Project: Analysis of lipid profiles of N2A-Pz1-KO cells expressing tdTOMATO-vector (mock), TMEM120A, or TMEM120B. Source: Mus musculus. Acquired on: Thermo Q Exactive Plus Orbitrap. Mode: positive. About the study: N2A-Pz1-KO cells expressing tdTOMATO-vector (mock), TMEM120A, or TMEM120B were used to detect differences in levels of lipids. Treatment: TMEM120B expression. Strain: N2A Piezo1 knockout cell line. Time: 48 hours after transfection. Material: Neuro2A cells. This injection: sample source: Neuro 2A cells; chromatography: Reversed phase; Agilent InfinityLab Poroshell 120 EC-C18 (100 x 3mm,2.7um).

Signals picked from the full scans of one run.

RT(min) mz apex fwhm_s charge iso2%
9.53 463.2814 1.3e5 8 - -
9.53 477.2778 8.8e4 10 - -
9.53 650.0035 8.6e4 6 - -
9.54 479.3299 1.4e5 13 - -
9.54 729.3803 1.2e5 8 - -
9.54 384.2161 9.4e4 9 - -
9.55 398.2318 4.7e5 9 1 -
9.55 975.6393 3.8e5 8 1 -
9.55 350.3256 3.8e5 17 - -
9.55 534.3546 3.4e5 9 1 -
9.55 760.5761 2.2e5 14 - -
9.55 998.6247 1.5e5 7 - -
9.55 426.2630 1.5e5 4 - -
9.55 622.4820 1.0e5 7 - -
9.55 381.3830 9.2e4 4 - -
9.55 1027.5957 8.6e4 4 - -
9.55 1007.6072 2.0e5 6 1 -
9.55 406.3883 1.8e5 7 - -
9.55 368.3151 1.7e5 7 1 -
9.55 634.4066 1.5e5 17 - -
9.55 804.6028 1.4e5 16 - -
9.55 620.3907 1.1e5 12 - -
9.56 430.3883 6.8e5 12 - -
9.56 423.2862 3.5e5 17 - -
9.56 627.3500 3.0e5 12 - -
9.56 367.3199 1.1e5 3 - -
9.57 513.3184 5.0e5 10 1 -
9.57 999.6385 1.8e5 8 1 -
9.57 1080.6333 1.1e5 7 - -
9.57 462.2955 9.0e4 4 - -
9.57 336.2890 8.3e4 14 - -
9.58 609.3384 2.9e5 11 - -
9.58 352.2605 1.3e5 12 - -
9.59 1024.7296 2.1e5 6 1 -
9.59 756.4641 1.3e5 23 1 -
9.59 363.2885 1.3e5 9 - -
9.59 961.6146 8.6e4 4 - -
9.59 524.3138 8.4e4 5 - -
9.59 1006.6165 8.3e4 6 - -
9.60 666.4327 6.6e5 13 - -
9.60 494.3593 2.3e5 10 - -
9.60 688.4144 1.9e5 5 - -
9.60 628.3526 1.4e5 9 - -
9.60 933.5921 9.6e4 7 - -
9.60 422.3102 8.9e4 5 - -
9.61 336.3100 7.1e5 11 - -
9.61 319.2836 3.5e5 9 - -
9.61 771.4834 3.1e5 22 - -
9.61 1026.6582 2.6e5 6 1 -
9.61 1068.7030 1.3e5 5 - -
9.61 691.3132 1.2e5 11 - -
9.61 620.3225 1.0e5 10 - -
9.61 553.3858 9.9e4 8 - -
9.61 1050.7455 7.7e5 9 1 -
9.61 668.4486 5.5e5 12 - -
9.61 1049.6546 2.1e5 7 1 -
9.61 495.3076 2.1e5 12 - -
9.61 540.3284 1.5e5 15 - -
9.61 1042.6831 1.2e5 5 - -
9.61 304.2556 1.2e5 11 - -
9.61 549.8155 1.0e5 6 2 -
9.61 424.2894 8.8e4 17 - -
9.61 904.5506 8.6e4 8 - -
9.61 505.2675 8.4e4 10 - -
9.62 528.3914 8.0e5 14 - -
9.62 1005.6133 1.3e5 10 - -
9.62 536.3058 1.1e5 5 - -
9.62 754.4483 9.3e4 12 - -
9.62 638.2953 9.1e4 17 - -
9.62 1057.6547 8.9e4 6 - -
9.62 809.9876 8.9e4 5 - -
9.63 1025.6554 4.4e5 11 - -
9.63 626.3393 3.6e5 9 - -
9.63 1072.7272 2.2e5 7 - -
9.63 1071.6363 1.3e5 6 1 -
9.63 522.7377 1.2e5 11 - -
9.63 1054.6871 1.1e5 6 1 -
9.63 436.2604 9.8e4 10 - -
9.63 1047.7134 8.5e4 4 - -
9.64 306.2996 2.4e5 21 - -
9.64 636.2943 1.9e5 9 - -
9.64 452.3726 1.7e5 20 - -
9.64 337.3134 1.5e5 10 - -
9.64 1070.6619 1.2e5 6 2 -
9.64 792.5036 1.2e5 7 2 -
9.64 396.3465 9.2e4 6 - -
9.65 450.2760 7.9e5 12 1 -
9.65 552.3287 5.7e5 16 1 -
9.65 805.0100 3.2e5 6 2 -
9.65 320.2788 2.9e5 12 1 -
9.65 504.3432 2.2e5 5 - -
9.65 316.2839 1.8e5 12 - -
9.65 636.4221 1.7e5 18 - -
9.65 549.3141 1.4e5 8 - -
9.65 364.3412 1.3e5 6 - -
9.65 1066.1853 8.8e4 5 - -
9.66 698.4590 3.1e5 10 1 -
9.66 609.4586 2.7e5 11 - -
9.66 1046.7108 2.7e5 10 - -
9.66 716.5503 2.6e5 16 1 -
9.66 556.3229 2.4e5 23 - -
9.66 669.4519 2.0e5 14 - -
9.66 341.2655 1.6e5 14 - -
9.66 735.4064 1.6e5 7 1 -
9.66 1052.7519 1.6e5 8 - -
9.66 385.1531 1.4e5 5 - -
9.66 544.8376 1.2e5 6 - -
9.66 1073.7309 1.1e5 7 - -
9.66 596.3913 9.5e4 6 - -
9.67 580.4072 4.1e5 15 1 -
9.67 363.1712 3.8e5 13 1 -
9.67 623.4744 2.8e5 10 1 -
9.67 667.4361 2.3e5 13 - -
9.67 673.5276 1.7e5 16 - -
9.67 464.3578 1.5e5 11 - -
9.67 1048.6400 1.4e5 10 - -
9.67 521.9758 1.3e5 10 1 -
9.67 311.2551 1.2e5 8 - -
9.67 810.4895 1.1e5 9 - -
9.68 303.2523 6.7e5 12 - -
9.68 408.2291 1.3e5 12 - -
9.68 665.4850 1.2e5 13 1 -
9.68 343.2108 1.1e5 10 - -
9.68 320.2424 9.4e4 11 - -
9.68 681.3596 2.8e5 11 1 -
9.68 547.3454 1.5e5 12 - -
9.68 629.3140 1.0e5 5 - -
9.68 783.9868 9.8e4 4 - -
9.68 1051.6885 8.7e4 10 - -
9.69 464.2918 7.0e5 11 1 -
9.69 1045.1612 9.5e4 10 - -
9.69 581.4017 8.9e4 7 - -
9.69 729.3808 8.3e4 3 - -
9.70 492.3076 7.8e5 11 1 -
9.70 672.5243 3.8e5 15 - -
9.70 325.2342 2.6e5 11 1 -
9.70 352.3203 2.3e5 10 1 -
9.70 699.3701 1.6e5 8 1 -
9.70 301.2366 9.2e4 8 - -
9.70 566.3811 9.2e4 17 - -
9.71 1047.6371 2.4e5 13 - -
9.71 610.3426 9.7e4 11 - -
9.73 638.4016 2.9e5 10 1 -
9.73 1008.6989 1.4e5 8 1 -
9.73 596.3704 1.2e5 19 - -
9.73 335.2573 1.0e5 8 - -
9.73 509.3333 9.8e4 9 - -
9.73 738.4536 9.6e4 18 - -
9.73 440.3728 9.3e4 13 - -
9.73 1002.6141 9.0e4 11 2 -
9.74 629.5018 2.0e5 14 - -
9.74 506.3592 1.4e5 9 - -
9.74 648.4218 8.9e4 11 - -
9.74 1049.6426 8.5e4 9 2 -
9.74 610.4069 1.1e5 11 - -
9.74 1030.6817 9.5e4 7 - -
9.74 693.4519 8.5e4 11 - -
9.75 587.3546 6.5e5 11 - -
9.75 581.4280 3.5e5 10 1 -
9.75 488.3549 3.4e5 12 - -
9.75 567.4124 2.3e5 11 1 -
9.75 1005.5895 1.5e5 9 1 -
9.75 518.2636 1.5e5 14 1 -
9.75 539.3338 1.5e5 9 - -
9.75 508.3029 1.0e5 8 - -
9.76 983.6083 6.6e5 7 1 -
9.76 640.4174 3.9e5 9 1 -
9.76 982.5934 2.9e5 10 - -
9.76 337.1555 1.0e5 13 - -
9.76 457.3113 9.2e4 10 - -
9.76 354.2842 8.4e4 3 - -
9.76 522.7331 8.3e4 8 - -
9.77 770.4798 6.9e5 24 - -
9.77 628.4983 4.5e5 16 - -
9.77 439.2813 3.1e5 12 1 -
9.77 320.3152 1.4e5 12 - -
9.77 443.3335 1.2e5 15 - -
9.77 360.2314 9.7e4 5 - -
9.77 462.2890 9.6e4 9 - -
9.77 557.3264 9.5e4 10 - -
9.77 362.3621 8.6e4 10 - -
9.77 439.4250 8.6e4 12 - -
9.78 573.3735 5.3e5 10 1 -
9.78 792.4619 1.1e5 14 1 -
9.78 534.2269 1.1e5 13 - -
9.78 486.3450 9.5e4 12 - -
9.78 962.6170 8.7e4 6 - -
9.79 981.5900 4.7e5 11 - -
9.79 588.3578 2.1e5 9 - -
9.79 394.2945 1.2e5 12 - -
9.79 595.3554 9.9e4 10 - -
9.80 456.3076 3.2e5 13 - -
9.80 311.2573 1.4e5 4 - -
9.80 485.3678 3.1e5 11 - -
9.80 346.2582 2.8e5 24 - -
9.80 692.4484 1.5e5 10 - -
9.80 453.2971 8.9e4 6 - -
9.81 983.6414 3.2e5 8 1 -
9.81 1025.6884 2.5e5 5 1 16
9.81 422.2740 1.6e5 13 - -
9.81 1003.5719 1.2e5 14 - -
9.81 524.3394 1.2e5 6 2 -
9.81 370.2945 8.6e4 16 - -
9.82 961.6598 3.8e5 7 1 22
9.82 963.7120 3.6e5 5 1 -
9.82 555.3267 2.4e5 10 - -
9.82 395.3554 2.0e5 12 - -
9.82 540.4123 1.2e5 7 - -
9.82 716.4462 1.1e5 14 - -
9.82 772.4865 9.6e4 19 - -
9.83 530.5328 5.3e5 10 1 -
9.83 461.2635 8.3e4 15 - -
9.84 532.3370 2.7e5 7 1 -
9.84 520.3161 2.3e5 10 1 -
9.84 586.3447 1.1e5 13 - -
9.85 394.3520 7.7e5 12 - -
9.85 650.4379 5.4e5 16 1 11
9.85 584.4723 5.1e5 16 1 -
9.85 694.4642 4.3e5 15 1 -
9.85 594.3521 3.0e5 11 - -
9.85 508.3561 1.6e5 12 - -
9.85 662.4378 1.3e5 14 - -
9.86 554.3232 6.4e5 12 - -
9.86 421.2706 4.9e5 16 - -
9.86 512.3340 3.5e5 12 1 -
9.86 573.5362 1.6e5 8 1 -
9.86 399.3074 1.3e5 9 - -
9.87 524.2718 3.1e5 19 - -
9.87 676.4148 1.9e5 10 1 -
9.87 512.3608 1.1e5 8 - -
9.88 377.3254 1.3e5 12 - -
9.90 363.3098 2.0e5 11 1 -
9.90 439.3006 1.6e5 11 - -
9.90 464.4304 1.2e5 13 - -
9.90 358.3098 1.2e5 8 - -
9.91 554.1751 2.0e5 12 1 -
9.91 1009.6239 1.8e5 7 1 -
9.91 553.3087 1.7e5 13 - -
9.91 560.3699 1.0e5 10 1 -
9.91 664.4174 8.9e4 12 1 -
9.92 311.2576 2.6e5 13 - -
9.92 380.3364 2.4e5 12 - -
9.92 465.2970 2.4e5 16 - -
9.93 438.2973 6.8e5 11 - -
9.93 540.4463 4.8e5 16 1 9
9.93 374.3622 3.9e5 12 - -
9.93 550.3767 2.2e5 15 - -
9.94 309.2394 7.5e5 11 1 -
9.94 329.2680 7.4e5 15 1 -
9.94 552.3053 5.1e5 13 - -
9.94 350.3259 4.1e5 15 - -
9.94 385.2917 3.3e5 12 1 -
9.94 332.3153 2.8e5 12 1 -
9.95 462.2951 4.5e5 12 - -
9.95 515.3531 1.2e5 11 - -
9.95 365.3045 9.6e4 15 - -
9.95 378.3572 9.1e4 16 - -
9.96 346.2946 6.0e5 14 1 -
9.96 506.3597 1.8e5 12 - -
9.96 317.2470 1.3e5 12 - -
9.96 321.2393 1.1e5 24 - -
9.96 375.3656 9.7e4 11 - -
9.96 374.3259 9.4e4 12 - -
9.96 358.2945 8.9e4 10 - -
9.97 351.2500 7.1e5 13 1 -
9.97 420.4042 1.6e5 14 1 -
9.98 401.3732 2.6e5 12 - -
9.98 492.3313 1.5e5 11 1 -
9.98 355.2812 1.1e5 11 - -
9.99 514.3497 4.8e5 11 - -
9.99 351.3294 9.0e4 12 - -
10.00 442.3194 1.4e5 12 - -
10.00 704.4464 1.2e5 9 - -
10.00 463.2984 1.0e5 12 - -
10.01 676.4536 1.9e5 19 1 -
10.01 562.4096 1.4e5 10 1 -
10.01 669.4524 1.1e5 11 - -
10.01 536.3317 9.5e4 12 - -
10.01 579.4256 8.6e4 4 - -
10.02 652.4541 2.0e5 10 1 -
10.02 674.4372 1.1e5 8 1 -
10.03 558.3524 2.8e5 10 1 -
10.03 411.2525 1.0e5 10 - -
10.04 496.4204 5.1e5 17 1 -
10.04 668.4490 2.7e5 12 - -
10.05 513.2952 1.1e5 15 - -
10.05 634.3706 1.1e5 13 - -
10.05 756.5010 9.6e4 30 - -
10.06 604.3942 4.3e5 10 1 6
10.06 411.1714 3.3e5 16 - -
10.06 498.2764 2.9e5 16 - -
10.06 302.2449 2.7e5 12 - -
10.06 333.2994 1.8e5 15 - -
10.06 428.1980 9.3e4 15 - -
10.06 454.3885 2.8e5 12 1 -
10.06 325.3208 1.2e5 11 1 -
10.08 499.2799 1.1e5 15 - -
10.08 638.4020 9.6e4 12 - -
10.09 512.2918 2.9e5 16 - -
10.09 420.3314 1.8e5 15 - -
10.09 317.2682 1.7e5 12 - -
10.09 584.4187 1.2e5 11 - -
10.10 334.2946 1.1e5 15 - -
10.11 339.2501 2.1e5 10 1 -
10.11 464.3132 1.6e5 12 - -
10.11 408.3315 9.5e4 30 - -
10.12 652.4177 1.0e5 12 - -
10.12 699.3704 9.2e4 12 - -
10.13 681.3600 1.4e5 12 - -
10.14 427.3025 5.1e5 13 - -
10.14 412.1748 1.0e5 15 - -
10.15 405.3205 3.0e5 14 1 -
10.15 408.2586 9.1e4 13 - -
10.16 550.2876 2.3e5 13 - -
10.16 423.3504 1.1e5 14 - -
10.16 582.3397 9.9e4 12 - -
10.16 315.2525 9.8e4 13 - -
10.17 428.3059 1.4e5 12 - -
10.17 626.4384 1.2e5 11 1 -
10.18 697.3371 2.0e5 10 1 -
10.18 668.3468 1.7e5 11 - -
10.19 425.3020 4.6e5 16 - -
10.19 710.3935 2.3e5 14 1 -
10.19 596.3553 1.8e5 9 1 -
10.19 300.2892 1.5e5 11 - -
10.19 675.2603 1.4e5 8 1 -
10.19 698.3653 8.9e4 12 - -
10.19 420.3102 5.0e5 11 - -
10.19 425.2656 3.4e5 9 1 18
10.19 488.3107 1.6e5 10 - -
10.19 696.3776 8.5e4 11 - -
10.20 319.2627 1.4e5 11 - -
10.21 680.4487 4.4e5 14 1 -
10.21 726.4157 2.4e5 13 1 -
10.21 697.3618 2.2e5 11 - -
10.22 682.4646 5.6e5 29 - -
10.22 424.3416 1.7e5 10 1 -
10.22 421.3137 1.5e5 9 - -
10.23 380.2869 1.5e5 11 - -
10.23 426.3054 1.4e5 15 - -
10.23 309.2754 1.3e5 8 - -
10.24 372.3103 5.5e5 13 1 -
10.24 311.2548 2.0e5 11 - -
10.24 337.2724 1.8e5 17 1 -
10.24 686.5404 9.6e4 10 - -
10.25 377.2656 4.6e5 12 1 -
10.25 683.4679 2.1e5 29 - -
10.25 411.3075 2.0e5 15 1 -
10.25 431.2617 9.4e4 87 - -
10.25 379.2837 6.3e5 12 - -
10.25 306.2997 1.6e5 18 - -
10.25 636.4590 1.5e5 17 - -
10.25 406.3521 1.2e5 16 - -
10.26 452.3940 5.1e5 17 1 -
10.26 636.4225 1.2e5 11 - -
10.27 556.3390 4.4e5 16 - -
10.27 427.3889 1.5e5 11 1 -
10.27 737.4228 9.6e4 12 - -
10.28 496.3757 5.2e5 12 1 -
10.28 355.2837 2.5e5 13 - -
10.28 566.3444 1.1e5 13 - -
10.28 702.4309 8.5e4 15 - -
10.29 562.3262 2.5e5 12 - -
10.29 628.3552 2.3e5 9 1 -
10.29 358.3309 1.0e5 13 - -
10.30 408.3677 4.3e5 16 - -
10.30 640.4538 2.2e5 11 - -
10.30 554.3439 1.9e5 11 - -
10.30 799.5151 1.1e5 24 1 -
10.31 662.4016 2.5e5 9 1 -
10.31 631.3295 1.9e5 10 1 -
10.31 604.3106 1.0e5 9 - -
10.32 642.5141 1.4e5 9 1 -
10.32 356.3516 9.5e4 18 - -
10.32 694.4281 9.3e4 9 1 -
10.32 574.3859 2.7e5 14 1 -
10.32 557.3426 1.4e5 13 - -
10.33 798.5117 2.5e5 28 - -
10.35 305.2471 1.8e5 15 - -
10.35 357.3833 1.6e5 12 - -
10.35 583.3843 9.9e4 10 - -
10.35 875.3639 9.0e4 26 - -
10.36 330.2997 2.0e5 18 - -
10.36 371.3990 1.3e5 13 - -
10.36 706.4645 1.3e5 15 1 -
10.36 400.3780 1.2e5 16 1 -
10.36 662.4378 8.7e4 13 - -
10.37 375.3100 9.7e4 11 - -
10.37 335.2549 9.4e4 15 - -
10.37 478.4465 8.9e4 13 - -
10.37 399.3076 8.7e4 11 - -
10.38 409.3712 9.4e4 15 - -
10.38 581.3634 9.6e4 15 - -
10.39 716.4464 9.4e4 9 1 -
10.40 694.4643 3.2e5 11 1 -
10.40 708.4801 2.2e5 28 1 -
10.42 664.4535 3.6e5 13 - -
10.42 580.3602 2.7e5 15 - -
10.42 598.4882 1.6e5 10 1 -
10.43 650.4382 1.8e5 12 1 -
